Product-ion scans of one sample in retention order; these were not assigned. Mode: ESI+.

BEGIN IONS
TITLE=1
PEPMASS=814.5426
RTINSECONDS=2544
184.0669 999
185.1354 166
399.2200 44
422.3813 47
467.1556 60
606.3698 71
623.4123 90
624.5518 106
625.5942 453
629.6376 668
642.4504 87
673.6957 92
755.6436 52
778.5999 127
780.5831 73
795.9268 78
796.7418 761
797.5485 532
END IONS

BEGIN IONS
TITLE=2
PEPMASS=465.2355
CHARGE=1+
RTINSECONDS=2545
135.1153 69
155.0094 418
184.0735 172
188.0691 60
213.1630 166
227.1765 111
269.2222 152
293.2242 370
305.7066 56
311.2346 851
334.0517 64
342.6511 65
412.9080 65
465.2368 999
END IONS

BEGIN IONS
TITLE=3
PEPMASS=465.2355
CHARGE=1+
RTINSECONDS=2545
155.0125 36
175.0903 31
213.1754 33
269.2540 72
283.2508 31
293.1961 315
311.2014 999
312.1877 44
357.3709 35
401.3430 22
402.1039 26
405.3064 68
419.3507 76
420.3880 565
429.3986 41
445.9411 23
447.3385 337
448.2058 113
END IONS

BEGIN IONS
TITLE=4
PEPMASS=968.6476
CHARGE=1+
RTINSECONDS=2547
355.1251 92
367.1945 85
575.8905 92
583.5161 88
601.6071 163
606.3177 61
623.7038 68
624.7528 70
692.5747 61
795.4816 66
852.6288 53
881.7351 75
904.6129 61
910.6761 81
936.6438 61
938.6545 52
950.6915 999
952.0791 123
END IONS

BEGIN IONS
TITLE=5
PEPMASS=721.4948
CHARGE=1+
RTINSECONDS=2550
184.0438 999
185.1108 258
186.2408 105
311.2369 54
365.2355 54
418.8587 43
497.3899 136
549.5596 198
552.5539 76
591.3422 53
592.1864 45
623.6336 111
661.6635 72
663.4844 75
676.8048 41
694.0043 56
702.6310 52
703.5465 406
END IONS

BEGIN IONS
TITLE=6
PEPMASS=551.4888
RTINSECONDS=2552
121.0710 33
123.0853 49
135.0546 87
136.1227 37
137.0187 37
149.1101 39
219.2424 77
220.1287 83
221.1835 38
237.1392 213
238.1670 258
239.1624 232
240.1343 157
241.2018 52
313.1892 55
314.2353 99
533.4666 32
551.4950 999
END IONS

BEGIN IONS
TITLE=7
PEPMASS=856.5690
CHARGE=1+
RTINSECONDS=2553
90.1156 27
105.1306 29
114.8771 27
120.9654 146
133.0999 36
184.0720 999
185.0748 57
203.8810 32
207.9965 551
226.2188 26
272.1661 28
346.0466 27
454.2022 25
649.5126 102
671.4952 287
676.8353 33
767.5443 32
782.4077 74
END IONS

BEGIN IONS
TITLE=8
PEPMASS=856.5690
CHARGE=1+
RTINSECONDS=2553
184.0307 70
208.0214 25
283.0748 26
621.5668 40
623.4636 159
624.6787 28
625.5833 93
639.5697 159
649.6068 69
671.4843 999
672.3590 26
684.4579 30
758.5546 43
769.5338 171
782.4353 59
793.5431 65
811.5071 32
838.6222 98
END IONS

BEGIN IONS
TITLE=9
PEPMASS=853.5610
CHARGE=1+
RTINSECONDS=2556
184.1927 108
185.0823 82
231.1260 616
283.3031 37
312.2771 32
469.4450 41
623.5984 999
625.2441 102
668.5577 203
671.8309 75
681.5833 97
683.8546 68
734.7855 27
796.4468 58
835.6229 184
836.4235 33
END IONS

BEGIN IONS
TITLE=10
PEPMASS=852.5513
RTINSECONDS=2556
183.9756 269
313.2705 42
385.1704 42
496.4938 77
623.6243 715
624.5619 96
667.5605 158
680.5704 64
754.6815 42
765.3994 136
793.5739 70
794.5891 288
795.5449 69
807.2719 123
816.6792 41
820.6512 52
834.6101 999
835.5138 93
END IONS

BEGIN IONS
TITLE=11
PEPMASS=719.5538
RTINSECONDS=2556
184.0719 999
185.0754 245
186.0761 101
END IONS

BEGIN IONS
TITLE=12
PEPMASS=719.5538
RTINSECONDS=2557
184.0025 999
184.9983 293
185.9661 140
548.5695 24
701.5735 301
END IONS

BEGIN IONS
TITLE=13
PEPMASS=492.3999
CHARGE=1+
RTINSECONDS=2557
123.9880 147
124.9988 999
149.0222 373
160.1631 165
184.0722 831
185.0744 267
217.9701 134
313.2018 137
363.8086 144
END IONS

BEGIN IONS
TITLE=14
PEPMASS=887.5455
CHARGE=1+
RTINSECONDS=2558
315.2054 21
369.2656 51
370.2903 39
371.3109 22
624.5391 71
625.5592 238
626.5006 342
627.5128 999
628.5515 21
700.5209 43
701.5685 67
702.5660 137
829.5591 21
842.7631 22
851.5012 26
869.6730 76
END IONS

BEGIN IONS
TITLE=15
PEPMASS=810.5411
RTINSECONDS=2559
183.9899 699
392.2548 52
419.3102 39
623.5989 101
624.5007 109
625.4956 999
626.2266 38
638.4856 145
669.5706 124
792.5546 86
END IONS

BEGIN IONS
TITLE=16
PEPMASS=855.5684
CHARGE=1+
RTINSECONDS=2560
184.0820 390
231.1165 213
356.2072 205
543.1388 170
617.5043 343
623.6332 408
624.5974 872
625.5812 333
653.3246 234
670.6584 470
671.5604 243
734.6257 205
758.5044 171
774.4589 206
781.5271 999
796.6171 205
823.7939 179
837.4626 534
END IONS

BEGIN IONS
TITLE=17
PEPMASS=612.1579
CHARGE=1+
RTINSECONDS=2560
221.0825 42
223.0620 539
225.0406 197
281.0490 485
285.0077 173
287.0052 32
297.0789 69
299.0594 876
355.0674 999
356.0676 30
357.0657 82
END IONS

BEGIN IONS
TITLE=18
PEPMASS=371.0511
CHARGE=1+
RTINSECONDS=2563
128.9934 132
147.0016 104
161.0815 26
195.0091 224
241.2363 111
244.2967 33
259.1866 380
268.3367 35
269.0018 25
288.3491 40
295.0056 88
311.1219 106
328.9840 722
329.9381 42
353.1229 286
354.0481 24
355.0583 999
361.3192 29
END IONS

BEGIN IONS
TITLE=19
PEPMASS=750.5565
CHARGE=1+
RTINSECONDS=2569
184.0079 333
364.2367 25
478.3429 435
496.3188 999
609.4966 26
732.5823 84
END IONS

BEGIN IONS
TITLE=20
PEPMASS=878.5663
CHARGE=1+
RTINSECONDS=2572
550.1379 81
551.4177 40
577.4929 59
579.7583 46
596.3051 81
605.7494 65
618.4338 90
623.5071 51
665.1691 46
693.5454 173
737.5607 50
791.5209 999
792.4611 178
818.6816 42
819.5312 57
820.5758 232
860.6692 265
878.5687 76
END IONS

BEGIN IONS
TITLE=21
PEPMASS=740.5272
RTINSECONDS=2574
184.0718 999
523.4651 28
556.4684 35
557.4684 276
599.4989 44
681.4611 263
740.5347 68
END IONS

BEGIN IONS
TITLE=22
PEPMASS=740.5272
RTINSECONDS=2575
183.9564 304
364.2721 67
377.2844 41
389.3685 28
404.1895 22
484.4512 24
523.5478 205
557.6267 64
569.5450 29
599.5724 491
659.4409 28
680.5836 119
681.4668 999
682.4624 55
683.3599 27
695.3384 34
722.5881 210
723.5815 23
END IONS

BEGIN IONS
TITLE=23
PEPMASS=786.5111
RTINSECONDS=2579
184.0252 173
599.5389 137
600.5675 180
601.5304 999
602.1961 51
645.5160 59
END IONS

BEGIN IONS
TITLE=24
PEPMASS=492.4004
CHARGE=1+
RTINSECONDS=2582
99.8694 103
102.9085 130
106.8839 132
114.0544 122
118.0818 118
121.0588 128
124.9985 189
133.0359 132
134.9121 122
149.0220 999
184.0721 321
228.7560 106
341.8781 107
357.1506 119
359.0158 126
384.8255 113
447.2171 118
482.0172 132
END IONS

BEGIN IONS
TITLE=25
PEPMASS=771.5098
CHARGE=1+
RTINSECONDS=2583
95.0847 48
123.1160 41
184.0719 999
185.0756 110
195.0012 182
197.0065 44
269.2240 153
287.2354 124
305.1966 32
313.2714 345
343.2627 156
361.2728 58
576.4941 47
577.5089 51
599.4963 110
652.7636 33
714.7765 33
719.3419 38
END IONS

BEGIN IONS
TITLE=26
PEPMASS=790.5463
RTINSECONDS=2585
184.0092 183
185.0902 23
341.3016 28
388.2166 71
406.3000 30
575.5068 667
576.1989 44
605.5659 999
649.4813 379
732.5071 25
772.5131 81
773.5417 55
END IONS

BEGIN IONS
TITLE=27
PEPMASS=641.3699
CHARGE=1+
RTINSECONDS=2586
195.0441 999
229.2613 101
269.1405 78
281.0592 107
297.0172 114
298.0244 150
311.2884 88
339.4055 165
355.1901 221
505.1284 80
517.6097 122
547.3948 84
550.0083 83
567.4458 99
596.3339 317
599.2796 160
605.2233 122
623.4362 648
END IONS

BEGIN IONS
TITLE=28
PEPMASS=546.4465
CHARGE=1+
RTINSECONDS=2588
280.2815 28
447.2895 999
448.2758 40
483.2473 82
486.2384 29
487.3340 44
488.3167 86
501.3398 34
528.4161 186
529.4121 141
530.6365 62
END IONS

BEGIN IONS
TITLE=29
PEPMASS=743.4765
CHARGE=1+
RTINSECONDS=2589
176.9449 20
184.0202 47
194.9077 913
413.2444 29
487.2295 54
489.1842 43
505.3033 38
507.3370 25
549.4764 660
550.7983 26
571.4641 999
572.3367 28
589.4653 106
602.5582 58
645.5387 20
669.3961 52
687.5240 30
725.5612 81
END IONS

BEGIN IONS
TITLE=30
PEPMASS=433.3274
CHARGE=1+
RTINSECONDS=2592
127.0534 488
141.0561 467
149.0158 444
210.9119 20
239.2331 40
275.0724 999
289.0797 891
289.8347 25
293.1313 172
307.2827 237
320.8840 171
322.8696 112
415.3839 76
END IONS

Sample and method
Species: Mus musculus
Material: lung
Strain: C57BL/6J
Method: LC-MS/MS lipidomics, HSS T3 column, Velos Orbitrap, positive mode
Study: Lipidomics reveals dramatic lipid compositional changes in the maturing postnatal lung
